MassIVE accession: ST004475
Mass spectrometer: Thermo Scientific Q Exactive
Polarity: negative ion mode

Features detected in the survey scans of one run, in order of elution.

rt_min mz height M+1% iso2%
9.54 156.999 7.0e4 - -
9.54 644.907 5.0e4 - -
9.55 510.859 1.3e5 - -
9.55 586.854 5.9e4 - -
9.55 225.004 3.3e4 - -
9.56 488.877 1.7e5 - -
9.56 496.863 7.3e4 - -
9.56 294.928 6.6e4 - -
9.56 289.115 5.3e4 - -
9.57 412.882 3.1e5 - -
9.57 334.880 5.9e4 - -
9.57 139.980 3.8e4 - -
9.58 398.886 1.0e5 - -
9.58 220.943 3.8e4 - -
9.59 98.956 1.2e5 - -
9.59 138.980 6.3e4 - -
9.59 122.966 3.8e4 - -
9.60 196.951 2.0e5 - -
9.60 295.986 3.2e4 - -
9.61 198.918 2.3e5 - -
9.61 178.940 7.9e4 - -
9.61 184.001 4.7e4 - -
9.61 232.902 4.7e4 - -
9.61 706.813 3.5e4 - -
9.61 132.946 3.4e4 - -
9.62 86.000 2.4e5 - -
9.62 608.836 8.1e4 - -
9.62 610.800 3.6e4 - -
9.62 236.903 3.4e4 - -
9.63 512.822 4.8e4 - -
9.63 97.976 3.4e4 - -
9.64 87.009 2.3e5 - -
9.64 136.863 6.4e4 - -
9.64 604.069 4.2e4 - -
9.64 744.083 3.9e4 - -
9.64 157.872 3.0e4 - -
9.65 371.538 1.7e5 26 -
9.65 148.906 1.0e5 - -
9.65 630.818 3.4e4 - -
9.67 78.982 3.1e5 - -
9.67 141.071 1.6e5 - -
9.67 113.025 1.4e5 - -
9.67 96.992 4.4e4 - -
9.67 123.946 3.3e4 - -
9.68 402.995 3.0e5 12 -
9.68 174.988 3.3e4 - -
9.68 601.009 3.3e4 - -
9.68 300.001 3.1e4 - -
9.68 179.976 3.1e4 - -
9.69 86.000 2.3e5 - -
9.69 175.025 9.2e4 - -
9.69 105.955 7.7e4 - -
9.69 323.029 4.2e4 - -
9.70 78.936 3.1e5 - -
9.70 194.860 1.0e5 - -
9.70 176.861 5.3e4 - -
9.70 123.858 3.3e4 - -
9.70 96.909 3.0e4 - -
9.71 99.006 1.0e5 - -
9.72 259.022 2.4e5 - -
9.72 198.983 5.2e4 - -
9.72 262.032 4.2e4 - -
9.72 357.000 4.1e4 - -
9.73 78.981 2.8e5 - -
9.73 195.033 6.8e4 - -
9.73 265.043 6.3e4 - -
9.75 78.936 2.8e5 - -
9.75 254.959 9.0e4 - -
9.75 701.942 4.3e4 - -
9.77 119.017 3.0e5 - -
9.77 427.025 7.3e4 - -
9.77 138.971 3.9e4 - -
9.77 83.001 3.5e4 - -
9.78 140.964 1.6e5 - -
9.79 312.464 6.7e4 - -
9.80 293.486 7.6e4 - -
9.81 603.965 2.3e5 - -
9.81 527.970 1.2e5 - -
9.81 625.947 7.3e4 - -
9.81 587.979 4.3e4 - -
9.82 263.475 9.0e4 28 -
9.82 98.949 3.0e4 - -
9.83 252.491 2.1e5 - -
9.83 458.853 3.0e4 - -
9.83 140.963 2.0e5 - -
9.83 83.001 4.5e4 - -
9.83 118.993 3.1e4 - -
9.84 273.002 2.3e5 - -
9.84 402.011 5.2e4 - -
9.84 370.979 4.8e4 - -
9.85 122.033 1.7e5 10 -
9.86 141.056 3.7e4 - -
9.88 128.045 4.3e4 - -
9.90 122.033 1.8e5 - -
9.91 254.913 1.1e5 - -
9.91 136.863 3.2e4 - -
9.92 105.955 7.0e4 - -
9.92 119.077 3.0e4 - -
9.94 164.021 5.0e4 - -
9.96 141.070 1.9e5 - -
